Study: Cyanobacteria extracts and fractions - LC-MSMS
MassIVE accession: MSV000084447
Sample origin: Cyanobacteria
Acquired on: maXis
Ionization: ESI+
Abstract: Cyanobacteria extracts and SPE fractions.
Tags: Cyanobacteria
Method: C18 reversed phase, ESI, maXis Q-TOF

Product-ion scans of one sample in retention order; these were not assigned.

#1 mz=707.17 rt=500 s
Product m/z  relative abundance
162.89  8
184.87  36
200.93  17
284.80  31
285.00  12
299.06  10
300.05  12
301.05  14
344.79  11
346.78  14
355.06  17
356.06  14
357.06  9
359.02  10
360.02  12
361.02  15
373.09  10
431.08  13
446.71  20
447.72  16
707.17  999

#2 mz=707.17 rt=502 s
Product m/z  relative abundance
184.87  13
200.93  6
223.04  14
224.05  8
225.03  9
227.02  6
282.03  6
284.80  6
286.00  6
286.99  7
299.05  8
300.05  6
301.05  17
355.06  23
356.06  11
357.06  14
359.02  11
360.02  5
361.02  7
431.08  6
443.31  13
707.17  999

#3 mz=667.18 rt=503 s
Product m/z  relative abundance
73.01  169
91.03  65
149.02  249
167.03  229
184.87  139
200.93  96
221.07  109
223.04  54
225.03  210
226.94  86
239.08  262
240.08  78
244.84  59
266.98  98
284.80  376
285.00  284
285.80  57
299.05  64
341.01  420
342.01  88
343.00  99
345.99  54
346.78  104
355.06  138
356.07  54
359.02  999
360.02  296
361.02  184
414.77  90
418.99  153
429.08  280
430.08  137
431.08  132
447.70  80
622.03  235
623.03  59

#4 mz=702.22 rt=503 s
Product m/z  relative abundance
73.02  141
149.02  147
184.87  285
200.93  91
223.05  429
225.02  189
226.94  206
266.98  156
281.04  226
282.06  91
284.80  224
285.00  264
285.80  94
285.99  166
298.07  96
299.05  588
300.05  88
341.01  146
342.77  96
352.79  142
355.06  999
356.06  303
357.06  126
359.02  628
360.02  193
361.01  105
362.84  90
371.09  221
372.09  119
373.09  108
404.74  100
429.07  96
429.11  101
431.08  146
443.31  90
446.71  92

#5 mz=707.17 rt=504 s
Product m/z  relative abundance
111.06  20
184.87  80
196.19  21
200.93  39
216.90  24
223.05  22
284.80  67
285.81  35
302.82  23
310.84  22
315.14  26
329.25  20
342.76  22
346.78  22
504.68  22
705.48  24
707.17  999

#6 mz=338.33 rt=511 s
Product m/z  relative abundance
95.06  542
100.05  548
121.07  999
135.09  439
142.14  500
184.87  676
297.33  542
338.33  719

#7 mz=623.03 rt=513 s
Product m/z  relative abundance
125.97  43
245.92  40
269.92  54
289.93  55
311.94  44
331.94  102
351.95  77
353.95  50
373.96  41
393.96  169
395.96  37
413.97  129
415.96  122
455.98  175
457.98  57
475.99  188
477.99  315
478.98  38
540.00  859
541.01  108
558.01  278
623.03  999

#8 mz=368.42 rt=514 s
Product m/z  relative abundance
182.87  20
184.87  244
185.87  30
284.99  23
285.28  23
325.36  25
368.38  32
368.42  999

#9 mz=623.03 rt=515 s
Product m/z  relative abundance
125.97  39
287.94  39
289.93  57
290.91  35
291.93  42
331.94  101
333.94  40
351.95  94
393.96  209
413.97  116
415.97  118
455.98  143
457.98  57
475.99  174
477.99  313
478.98  36
540.00  769
541.01  74
558.01  268
623.03  999

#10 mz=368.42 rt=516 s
Product m/z  relative abundance
60.05  14
184.87  161
185.87  24
186.87  18
200.18  15
368.42  999

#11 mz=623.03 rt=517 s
Product m/z  relative abundance
289.93  58
290.92  47
331.94  118
351.95  85
353.95  46
393.96  189
413.97  97
415.97  125
455.98  153
457.98  63
475.99  208
477.98  369
540.00  790
541.01  108
558.02  321
559.02  40
623.03  999

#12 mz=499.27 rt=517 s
Product m/z  relative abundance
90.95  42
158.94  80
162.88  71
163.88  39
184.87  194
244.84  28
284.80  107
497.37  40
499.27  999

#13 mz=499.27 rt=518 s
Product m/z  relative abundance
90.95  45
158.94  29
162.88  46
184.87  227
252.86  39
282.81  22
284.80  83
285.81  20
302.81  31
499.27  999

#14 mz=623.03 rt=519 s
Product m/z  relative abundance
289.93  37
331.94  71
351.95  60
393.96  171
413.97  114
415.97  119
455.98  153
457.98  54
475.99  154
477.99  302
540.00  894
541.01  93
558.01  275
623.03  999

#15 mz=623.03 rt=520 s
Product m/z  relative abundance
125.97  42
289.93  58
290.92  38
331.94  71
349.96  38
351.95  74
393.96  196
413.97  105
415.97  97
455.98  134
457.98  57
475.99  171
477.99  312
540.00  785
541.01  94
558.02  236
623.03  999

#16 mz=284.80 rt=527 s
Product m/z  relative abundance
69.04  468
114.11  363
115.94  458
116.95  313
133.08  309
184.87  368
203.85  300
210.87  536
215.87  767
220.86  463
236.86  309
238.86  799
240.25  999
251.89  390
256.88  345
282.26  599

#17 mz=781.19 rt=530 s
Product m/z  relative abundance
107.94  9
167.03  8
216.91  9
223.04  11
226.93  12
281.04  17
284.80  41
285.80  16
286.00  11
299.05  14
300.04  11
342.76  11
352.80  17
355.06  28
356.06  29
357.06  30
358.06  26
360.02  19
361.01  9
372.09  13
373.09  11
374.09  9
431.08  8
432.09  8
447.13  10
471.33  18
481.88  10
777.58  8
778.55  10
780.88  9
781.09  12
781.19  999

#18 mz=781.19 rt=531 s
Product m/z  relative abundance
158.94  8
223.05  11
224.04  8
225.03  7
226.93  8
268.98  9
281.03  6
282.81  6
284.80  18
284.99  15
285.80  7
286.00  9
286.99  9
299.05  18
300.05  18
301.05  16
302.04  7
341.00  8
342.77  8
352.79  11
355.06  30
356.07  37
357.06  37
358.06  10
359.02  12
360.02  15
361.02  14
362.02  6
371.10  7
372.10  10
429.08  12
430.09  8
431.08  11
446.11  7
446.71  8
781.19  999

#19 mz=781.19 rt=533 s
Product m/z  relative abundance
51.02  16
80.92  23
90.95  20
91.03  22
140.05  19
158.94  18
161.00  16
184.87  16
216.91  34
218.90  16
223.05  25
225.03  20
226.93  23
242.83  16
283.04  24
284.80  29
298.06  17
299.05  40
342.76  27
344.79  17
352.79  24
355.07  25
356.07  18
357.06  23
359.02  17
371.09  17
373.09  16
471.33  19
546.64  19
557.01  17
645.80  25
777.54  24
778.55  24
779.54  38
781.19  999
781.49  24

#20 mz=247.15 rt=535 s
Product m/z  relative abundance
80.92  53
107.03  112
124.06  999
125.07  56
135.95  64
145.94  50
148.06  189
149.06  58
165.09  79
228.21  49

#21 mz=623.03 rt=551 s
Product m/z  relative abundance
289.93  64
290.92  47
311.94  47
331.94  125
351.95  74
393.96  195
394.96  52
395.96  38
413.97  121
415.97  119
455.98  168
457.98  43
475.99  197
477.99  307
478.98  40
540.00  820
541.01  111
558.02  302
623.03  999

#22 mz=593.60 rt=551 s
Product m/z  relative abundance
80.92  15
90.95  62
158.94  40
184.87  35
204.05  21
216.90  16
218.90  24
226.94  20
252.86  26
284.80  59
299.29  28
309.32  197
310.30  999
311.30  238
312.31  32
327.27  18
327.33  292
328.33  87
329.33  26
338.33  24
339.34  22
346.79  15
357.19  25
495.21  17
591.40  27
591.46  18
593.60  62

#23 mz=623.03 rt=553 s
Product m/z  relative abundance
269.92  52
287.93  69
289.93  64
290.91  40
331.94  109
333.94  41
351.95  80
373.96  37
393.96  188
395.96  69
413.97  143
415.97  117
455.98  147
457.98  48
475.99  197
477.99  324
540.00  838
541.00  94
558.01  317
559.02  41
623.03  999

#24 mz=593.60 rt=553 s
Product m/z  relative abundance
64.94  16
90.95  46
107.94  23
158.94  26
159.95  13
184.87  13
190.88  24
218.91  13
226.93  14
238.89  13
252.86  16
282.26  32
284.80  42
302.81  13
309.31  273
310.30  999
311.30  241
320.86  13
327.32  303
328.33  118
329.33  23
338.33  24
344.76  12
593.59  77

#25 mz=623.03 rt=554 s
Product m/z  relative abundance
125.97  48
269.92  66
287.93  61
289.93  83
291.93  58
292.91  49
331.94  132
333.94  58
349.95  47
351.95  87
353.95  49
393.96  215
395.96  43
413.97  99
415.97  129
455.98  207
457.98  84
475.99  241
477.99  402
478.98  47
540.00  961
541.00  60
558.02  323
559.02  79
623.03  999

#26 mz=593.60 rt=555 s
Product m/z  relative abundance
82.91  13
90.95  36
107.94  16
120.96  11
158.94  22
184.87  25
190.88  11
226.93  15
236.12  10
252.86  22
258.88  15
282.27  19
284.80  38
309.32  169
310.30  999
311.30  169
312.30  15
312.96  10
327.32  222
328.33  47
338.33  18
346.78  15
591.34  15
591.48  14
593.40  11
593.60  67

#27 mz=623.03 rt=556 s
Product m/z  relative abundance
289.93  80
290.92  54
331.94  68
351.95  71
393.96  152
395.96  40
413.97  126
415.96  104
455.98  160
457.98  40
475.99  182
477.98  325
540.00  824
541.00  91
558.01  288
559.02  55
623.03  999

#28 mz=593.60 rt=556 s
Product m/z  relative abundance
90.95  34
158.94  27
161.00  15
184.87  19
190.88  13
190.95  19
216.90  15
226.94  16
252.86  26
282.27  39
284.80  19
285.80  19
309.32  235
310.30  999
311.30  265
312.31  21
327.33  289
328.33  65
338.33  38
339.34  16
342.76  25
346.78  14
355.13  14
591.46  15
591.90  14
593.61  48

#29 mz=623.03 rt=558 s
Product m/z  relative abundance
269.92  44
289.93  47
329.95  42
331.94  97
351.95  89
353.95  53
393.97  95
413.97  131
415.96  68
416.95  36
455.98  140
457.98  49
475.99  178
477.98  317
540.00  794
541.00  88
558.01  245
623.03  999

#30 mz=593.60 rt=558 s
Product m/z  relative abundance
90.95  45
162.88  17
175.93  29
184.87  29
190.88  30
268.99  17
282.27  18
309.32  201
310.30  999
311.30  269
312.31  38
320.85  22
327.33  285
328.33  83
339.34  15
575.59  22
590.57  17
591.36  21
593.60  61

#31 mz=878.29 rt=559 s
Product m/z  relative abundance
90.95  58
140.95  47
158.94  64
190.88  93
216.91  67
226.93  110
239.08  43
285.00  48
285.03  56
299.05  50
352.79  46
355.06  114
357.06  82
359.05  329
429.08  42
433.07  398
434.07  104
435.07  76
467.10  306
468.10  155
469.10  67
479.03  45
541.12  999
542.12  464
543.11  287
544.12  206
545.11  47
615.15  152
875.19  50
875.69  45

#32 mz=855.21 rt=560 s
Product m/z  relative abundance
158.94  14
167.03  12
184.87  12
190.88  18
216.91  13
223.05  31
225.03  16
226.94  25
281.04  33
285.00  20
286.00  12
299.05  44
300.05  12
301.05  24
341.01  28
343.01  12
352.79  13
355.06  147
356.06  99
357.06  92
358.06  19
359.02  22
360.02  28
361.02  32
362.02  18
371.09  31
372.09  48
373.09  53
374.10  17
417.03  15
429.08  15
430.08  22
431.09  38
447.11  13
853.59  21
855.21  999

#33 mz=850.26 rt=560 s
Product m/z  relative abundance
149.02  85
158.94  159
167.03  80
190.88  68
216.90  72
221.07  46
223.05  190
225.02  69
239.08  57
266.99  93
281.04  183
285.00  110
285.99  52
297.07  83
299.05  232
310.83  51
341.01  136
352.80  64
355.06  999
356.06  382
357.06  162
358.06  111
359.02  327
360.02  60
361.02  103
371.09  277
372.10  103
374.07  50
429.08  177
430.09  123
431.08  62
445.12  88
446.11  60
447.11  45
615.59  52
850.60  50

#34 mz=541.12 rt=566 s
Product m/z  relative abundance
90.95  26
115.06  9
147.05  17
149.02  32
150.02  11
151.02  11
167.03  27
169.03  23
182.88  10
184.87  23
200.94  24
204.96  13
225.05  10
226.86  10
265.90  10
281.04  25
282.04  27
282.27  17
283.27  33
299.05  12
300.31  11
301.05  44
302.05  17
303.05  17
339.18  16
346.97  10
361.01  16
362.02  15
417.03  27
418.03  19
420.02  9
499.27  19
541.12  999

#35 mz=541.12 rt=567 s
Product m/z  relative abundance
80.92  10
90.95  30
132.96  9
147.04  24
149.02  16
158.94  24
167.03  38
175.01  10
184.87  14
184.96  10
185.87  9
204.04  15
225.03  18
238.89  10
241.08  10
256.24  10
264.26  15
281.04  22
282.04  17
282.27  27
283.03  19
283.27  10
284.02  11
299.05  61
300.05  40
301.05  70
302.05  29
328.95  12
346.97  28
371.15  14
417.03  21
418.03  11
499.28  9
538.53  13
541.05  15
541.12  999

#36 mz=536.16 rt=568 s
Product m/z  relative abundance
73.02  54
91.03  35
147.04  186
148.04  35
149.02  288
162.97  38
167.03  340
184.87  61
221.07  49
222.07  40
223.05  80
225.03  48
239.08  109
281.04  332
281.28  57
282.04  108
282.27  206
283.03  44
283.26  41
284.81  43
299.05  999
300.05  298
301.05  131
302.05  40
326.95  73
341.01  67
344.97  217
345.96  47
346.97  72
359.02  94
360.03  45
363.17  58
415.03  157
416.03  90
417.03  76
503.10  39

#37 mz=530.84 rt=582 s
Product m/z  relative abundance
64.94  43
90.95  291
107.94  84
132.96  74
134.98  44
158.94  999
161.00  39
176.96  59
184.87  96
190.89  64
200.93  122
226.94  717
230.99  54
284.80  56
327.08  40
363.78  44

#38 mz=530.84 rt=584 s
Product m/z  relative abundance
80.92  96
90.95  717
132.96  63
134.98  60
148.96  62
158.94  999
159.95  115
175.01  55
184.87  119
190.88  56
200.93  58
226.94  828
227.94  75
529.28  57

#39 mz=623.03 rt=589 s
Product m/z  relative abundance
82.92  35
90.95  82
125.97  51
158.94  119
216.90  112
218.90  35
226.94  140
247.92  38
289.93  50
291.93  50
331.94  50
333.94  38
351.94  36
371.97  34
393.97  174
413.97  62
414.95  40
415.97  115
455.99  107
457.98  56
475.99  97
476.99  34
477.99  273
540.00  689
541.01  96
558.01  198
623.03  999

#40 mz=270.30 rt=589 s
Product m/z  relative abundance
83.03  39
100.08  45
140.08  47
156.15  52
186.20  304
203.05  50
226.24  174
227.24  43
230.13  49
268.25  43
270.30  999
